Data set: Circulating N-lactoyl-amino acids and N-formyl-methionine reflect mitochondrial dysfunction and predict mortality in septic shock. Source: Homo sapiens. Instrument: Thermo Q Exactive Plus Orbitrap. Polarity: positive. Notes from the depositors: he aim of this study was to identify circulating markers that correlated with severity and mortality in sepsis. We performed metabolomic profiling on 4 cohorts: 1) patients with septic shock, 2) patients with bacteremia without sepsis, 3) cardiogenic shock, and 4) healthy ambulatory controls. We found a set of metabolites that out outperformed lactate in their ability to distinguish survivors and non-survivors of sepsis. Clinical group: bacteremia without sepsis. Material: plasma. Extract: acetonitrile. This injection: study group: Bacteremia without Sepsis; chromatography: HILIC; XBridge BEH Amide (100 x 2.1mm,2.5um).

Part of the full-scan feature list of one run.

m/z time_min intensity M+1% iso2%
88.076 9.44 5.2e5 - -
509.933 9.44 6.1e4 - -
137.082 9.44 2.4e4 - -
315.050 9.46 2.5e4 - -
521.964 9.48 2.7e4 - -
103.123 9.59 1.3e5 - -
565.927 9.59 4.0e4 - -
124.039 9.59 3.8e4 - -
128.954 9.74 6.7e5 - -
154.061 9.74 4.4e4 - -
128.954 9.80 6.8e5 - -
147.113 9.91 5.8e5 - -
114.066 10.11 2.0e5 - -
87.046 10.11 3.1e4 - -
87.046 10.28 2.9e4 - -
128.954 10.48 7.7e5 - -
116.071 10.48 5.4e5 - -
158.922 10.56 8.7e4 - -
128.954 10.83 7.5e5 - -
234.918 10.83 4.0e4 - -
226.988 10.87 2.5e4 - -
164.921 10.89 2.8e4 - -
261.088 10.91 3.2e4 - -
284.889 10.94 2.7e4 - -
258.882 10.98 2.7e4 - -
242.908 11.13 7.2e4 - -
278.881 11.13 2.8e4 - -
236.899 11.15 5.7e4 - -
124.938 11.15 2.9e4 - -
262.907 11.18 9.4e4 - -
240.991 11.18 3.4e4 - -
87.046 11.18 3.0e4 - -
246.933 11.18 2.5e4 - -
142.948 11.24 6.6e5 - -
114.066 11.24 1.8e5 - -
87.046 11.24 2.6e4 - -
236.998 11.39 6.1e4 - -
113.107 11.39 2.4e4 - -
87.046 11.46 2.5e4 - -
142.948 11.52 6.5e5 - -
114.092 11.52 4.1e5 - -
220.926 11.52 3.0e5 - -
114.066 11.52 1.8e5 - -
300.892 11.52 8.6e4 - -
340.884 11.55 5.2e4 - -
87.046 11.63 2.9e4 - -
142.948 11.83 5.9e5 - -
320.884 11.83 2.5e4 - -
142.948 11.92 5.7e5 - -
128.954 12.01 5.1e5 - -
298.903 12.01 5.9e4 - -
142.948 12.11 5.8e5 - -
114.091 12.11 4.0e5 - -
154.061 12.11 4.0e4 - -
87.046 12.29 2.9e4 - -
114.066 12.31 1.6e5 - -
114.066 12.64 1.6e5 - -
87.046 12.64 3.5e4 - -
114.066 12.88 1.6e5 - -
203.053 13.10 6.0e4 - -
209.073 13.15 3.8e4 - -
106.068 13.37 6.3e4 - -
84.044 13.39 3.5e5 - -
214.090 13.46 2.9e5 - -
108.044 13.46 5.4e4 - -
88.039 13.46 4.7e4 - -
215.016 13.52 2.3e5 - -
198.944 13.52 2.2e5 - -
210.061 13.52 4.0e4 - -
85.028 13.52 4.0e4 - -
128.046 13.52 2.4e4 - -
230.990 13.54 3.0e4 - -
185.092 13.54 2.8e4 - -
176.962 13.61 2.1e5 - -
100.039 13.61 8.2e4 - -
180.087 13.63 8.6e4 - -
254.939 13.63 4.1e4 - -
79.021 13.63 3.3e4 - -
114.073 13.63 2.6e4 - -
144.066 13.65 7.0e4 - -
136.076 13.65 5.7e4 - -
81.070 13.65 4.2e4 - -
215.093 13.65 3.3e4 - -
145.050 13.65 3.0e4 - -
347.017 13.65 2.6e4 - -
175.001 13.65 2.6e4 - -
119.086 13.68 1.9e5 - -
103.050 13.68 4.7e4 - -
137.133 13.72 4.6e4 - -
346.020 13.74 1.0e5 - -
186.107 13.74 4.3e4 - -
276.921 13.76 7.2e4 - -
84.044 13.90 3.8e5 5 -
88.058 13.90 1.2e5 - -
126.055 13.90 1.1e5 - -
113.060 13.90 3.9e4 - -
127.039 13.90 2.6e4 - -
138.058 13.90 2.5e4 - -
290.906 13.92 7.5e4 - -
157.975 13.92 7.4e4 - -
368.002 13.92 3.7e4 - -
121.032 13.92 3.1e4 - -
112.039 13.92 2.6e4 - -
135.081 13.94 2.2e5 10 -
288.196 13.94 4.5e4 - -
122.060 13.94 4.4e4 - -
279.030 13.94 4.0e4 - -
76.039 13.94 3.6e4 - -
224.965 13.96 1.1e5 - -
124.039 13.96 7.0e4 - -
132.075 13.96 5.0e4 - -
572.236 13.96 3.0e4 - -
190.980 13.96 2.4e4 - -
161.024 13.98 3.9e5 - -
175.985 13.98 6.3e4 - -
177.981 13.98 2.6e4 - -
99.044 14.01 3.7e4 - -
255.974 14.01 3.6e4 - -
150.086 14.01 2.8e4 - -
159.970 14.01 2.6e4 - -
168.998 14.03 1.0e5 - -
210.988 14.03 6.8e4 - -
96.995 14.03 6.3e4 - -
131.070 14.03 3.3e4 - -
129.055 14.03 3.1e4 - -
254.975 14.05 3.5e5 - -
274.932 14.05 1.2e5 - -
209.990 14.05 1.0e5 - -
90.055 14.05 8.8e4 - -
501.199 14.05 5.7e4 - -
316.979 14.05 5.1e4 - -
317.943 14.05 4.5e4 - -
256.973 14.05 4.5e4 - -
220.991 14.05 3.5e4 - -
599.236 14.05 2.4e4 - -
174.973 14.07 9.7e4 - -
286.968 14.07 5.0e4 - -
143.070 14.07 3.5e4 - -
332.953 14.07 3.2e4 - -
319.938 14.07 3.1e4 - -
165.055 14.09 3.1e4 - -
199.009 14.11 1.4e5 - -
240.998 14.11 8.5e4 - -
317.172 14.11 7.5e4 - -
312.987 14.11 4.2e4 - -
333.146 14.11 4.1e4 - -
216.036 14.11 3.0e4 - -
247.061 14.11 2.6e4 - -
121.072 14.11 2.4e4 - -
231.066 14.14 3.3e5 6 -
318.939 14.14 1.8e5 - -
313.983 14.14 1.5e5 16 13
295.191 14.14 1.2e5 - -
240.000 14.14 1.1e5 - -
259.061 14.14 9.6e4 - -
247.040 14.14 6.7e4 - -
245.024 14.14 6.1e4 - -
340.248 14.14 4.9e4 - -
528.199 14.14 3.9e4 - -
191.074 14.16 2.7e5 10 -
167.037 14.16 8.6e4 - -
139.050 14.16 3.9e4 - -
219.069 14.16 3.2e4 - -
221.090 14.16 2.7e4 - -
194.118 14.18 4.4e5 10 -
229.050 14.18 4.3e5 7 4
189.058 14.18 2.8e5 8 -
165.022 14.18 1.3e5 - -
409.200 14.18 1.0e5 23 -
134.118 14.18 8.6e4 - -
311.163 14.18 6.5e4 - -
271.227 14.18 5.0e4 - -
262.077 14.18 4.5e4 - -
101.060 14.18 4.4e4 - -
222.113 14.18 3.4e4 - -
310.168 14.18 3.3e4 - -
334.913 14.18 3.2e4 - -
256.118 14.18 3.1e4 - -
296.046 14.18 3.0e4 - -
265.027 14.18 2.9e4 - -
353.174 14.18 2.5e4 - -
195.088 14.18 2.4e4 - -
382.200 14.20 1.3e5 14 -
338.163 14.20 1.0e5 - -
299.258 14.20 8.2e4 - -
202.108 14.20 6.1e4 - -
312.147 14.20 5.1e4 - -
117.139 14.20 4.9e4 - -
115.123 14.20 4.5e4 - -
304.124 14.20 3.7e4 - -
286.114 14.20 3.1e4 - -
199.108 14.20 3.0e4 - -
453.238 14.20 2.7e4 - -
158.118 14.20 2.7e4 - -
84.056 14.20 2.6e4 - -
185.081 14.22 8.8e4 - -
167.154 14.22 2.6e4 - -
172.133 14.25 1.4e5 - -
217.107 14.25 9.7e4 - -
126.066 14.25 9.2e4 - -
223.064 14.25 6.3e4 - -
155.107 14.25 4.4e4 - -
124.051 14.25 3.1e4 - -
339.264 14.27 3.3e5 21 -
122.071 14.27 2.3e5 - -
316.188 14.27 1.6e5 - -
329.005 14.27 1.5e5 - -
200.165 14.27 1.1e5 - -
108.056 14.27 8.1e4 - -
173.082 14.27 7.2e4 - -
220.133 14.27 7.1e4 - -
109.101 14.27 5.9e4 - -
186.149 14.27 5.5e4 - -
332.162 14.27 5.4e4 - -
192.088 14.27 4.8e4 - -
331.002 14.27 4.5e4 - -
161.081 14.27 3.9e4 - -
234.186 14.27 3.5e4 - -
159.067 14.27 3.4e4 - -
153.077 14.27 3.4e4 - -
297.083 14.27 3.4e4 - -
89.107 14.27 3.3e4 - -
149.060 14.27 3.0e4 - -
234.134 14.27 2.7e4 - -
197.154 14.27 2.5e4 - -
120.056 14.29 2.6e5 7 -
327.008 14.29 1.5e5 - -
214.180 14.29 1.2e5 - -
399.251 14.29 8.2e4 - -
149.082 14.29 7.5e4 - -
143.118 14.29 6.9e4 - -
294.207 14.29 6.2e4 - -
199.169 14.29 5.4e4 - -
163.076 14.29 5.1e4 - -
197.989 14.29 5.1e4 - -
98.984 14.29 4.7e4 - -
95.086 14.29 4.3e4 - -
227.175 14.29 4.2e4 - -
239.128 14.29 4.1e4 - -
354.285 14.29 4.0e4 - -
151.087 14.29 2.8e4 - -
213.185 14.29 2.5e4 - -
228.196 14.31 3.1e5 13 -
432.238 14.31 1.1e5 - -
174.078 14.31 1.0e5 - -
158.154 14.31 6.0e4 - -
473.265 14.31 5.7e4 - -
135.067 14.31 5.7e4 - -
460.270 14.31 4.4e4 - -
163.098 14.31 3.8e4 - -
304.248 14.31 3.1e4 - -
177.077 14.31 3.0e4 - -
149.024 14.33 5.1e5 9 -
279.159 14.33 2.4e5 18 -
91.054 14.33 2.0e5 - -
205.086 14.33 1.4e5 - -
415.212 14.33 1.3e5 23 -
262.238 14.33 1.3e5 - -
134.071 14.33 1.2e5 - -
288.253 14.33 1.1e5 - -
258.243 14.33 8.6e4 - -
123.085 14.33 8.1e4 - -
96.056 14.33 5.6e4 - -
358.201 14.33 5.4e4 - -
179.118 14.33 5.3e4 - -
136.087 14.33 4.9e4 - -
148.087 14.33 4.3e4 - -
218.937 14.33 4.1e4 - -
146.071 14.33 3.5e4 - -
269.248 14.33 3.3e4 - -
394.353 14.33 3.2e4 - -
286.274 14.33 3.2e4 - -
438.379 14.33 3.1e4 - -
255.232 14.33 3.1e4 - -
160.087 14.33 3.0e4 - -
200.201 14.33 2.9e4 - -
241.216 14.33 2.8e4 - -
147.055 14.33 2.8e4 - -
310.235 14.33 2.6e4 - -
144.056 14.33 2.6e4 - -
371.101 14.33 2.6e4 - -
247.227 14.33 2.4e4 - -
290.269 14.35 8.1e5 16 -
313.144 14.35 5.4e5 19 -
353.266 14.35 5.6e4 - -
111.067 14.35 4.3e4 - -
309.986 14.35 3.8e4 - -
138.092 14.35 3.2e4 - -
352.321 14.35 3.2e4 - -
107.070 14.35 3.1e4 - -
244.227 14.35 2.8e4 - -
336.326 14.35 2.6e4 - -
256.264 14.38 1.3e5 18 -
282.279 14.38 1.2e5 - -
318.300 14.38 7.4e4 - -
554.176 14.38 2.9e4 - -
272.259 14.38 2.6e4 - -
270.279 14.38 2.6e4 - -
217.083 14.40 4.3e4 - -
207.149 14.40 2.6e4 - -
125.107 14.42 1.5e5 - -
288.004 14.42 8.5e4 - -
128.107 14.42 8.5e4 - -
297.022 14.42 8.4e4 - -
381.298 14.42 5.8e4 - -
278.903 14.42 5.3e4 - -
198.185 14.42 3.7e4 - -
353.027 14.42 3.7e4 - -
125.082 14.42 3.2e4 - -
283.045 14.42 2.5e4 - -
628.195 14.42 2.5e4 - -
142.123 14.44 1.1e5 - -
230.248 14.44 5.2e4 - -
184.170 14.44 3.1e4 - -
346.072 14.44 2.5e4 - -
170.154 14.44 2.4e4 - -
258.279 14.46 8.2e4 - -
172.170 14.46 6.5e4 - -
200.997 14.46 5.4e4 - -
156.138 14.46 4.1e4 - -
122.097 14.48 6.1e5 8 -
274.274 14.53 1.3e5 17 -
246.243 14.55 3.0e5 - -
242.973 14.57 4.3e4 - -
282.048 14.57 2.8e4 - -
263.056 14.59 1.8e5 - -
263.038 14.59 1.3e5 - -
261.077 14.59 1.1e5 - -
218.212 14.59 6.6e4 - -
361.020 14.59 5.1e4 - -
302.940 14.59 3.9e4 - -
279.012 14.59 3.8e4 - -
447.347 14.59 2.6e4 - -
281.049 14.61 3.5e5 - -
359.124 14.61 3.5e5 - -
317.056 14.61 3.1e5 11 6
139.123 14.61 1.6e5 - -
430.162 14.61 1.6e5 - -
224.095 14.61 1.5e5 - -
339.038 14.61 1.3e5 - -
315.068 14.61 1.2e5 20 16
337.049 14.61 5.2e4 - -
342.975 14.61 4.1e4 - -
355.012 14.61 2.9e4 - -
370.999 14.61 2.8e4 - -
454.162 14.61 2.6e4 - -
216.099 14.63 5.1e4 - -
304.300 14.68 1.3e5 26 -
346.311 14.68 8.4e4 - -
348.326 14.70 1.3e5 - -
219.175 14.70 4.7e4 - -
233.201 14.70 3.5e4 - -
396.916 14.72 1.1e5 26 13
223.045 14.72 9.6e4 - -
391.961 14.72 9.1e4 24 -
457.161 14.72 6.3e4 - -
242.284 14.72 4.9e4 - -
332.331 14.72 4.9e4 - -
360.128 14.72 4.7e4 - -
291.087 14.72 4.0e4 - -
395.920 14.72 3.1e4 - -
431.165 14.72 3.0e4 - -
219.186 14.72 2.7e4 - -
230.248 14.74 4.3e5 13 -
97.076 14.74 1.0e5 - -
277.072 14.74 5.7e4 - -
270.279 14.74 5.4e4 - -
303.087 14.74 5.0e4 - -
228.269 14.74 4.1e4 - -
329.031 14.74 3.9e4 - -
403.151 14.74 2.7e4 - -
390.964 14.74 2.5e4 - -
235.061 14.76 2.8e4 - -
202.217 14.79 1.4e5 - -
272.295 14.79 3.8e4 - -
174.185 14.81 3.8e4 - -
205.170 14.81 3.8e4 - -
143.154 14.81 3.2e4 - -
156.175 14.81 2.4e4 - -
199.001 14.85 1.3e5 - -
158.165 14.87 3.7e4 - -
305.045 14.89 3.4e4 - -
200.059 14.89 2.5e4 - -
191.154 14.92 1.6e5 16 -
156.991 14.92 3.6e4 - -
165.139 14.94 8.1e4 - -
630.549 14.98 3.0e4 - -
177.139 15.00 2.0e5 11 -
185.165 15.02 4.4e4 - -
137.107 15.04 3.0e5 8 -
120.081 15.04 2.2e5 9 -
100.112 15.09 4.3e5 - -
126.128 15.11 2.7e4 - -
136.112 15.13 4.8e4 - -
118.123 15.28 3.7e5 - -
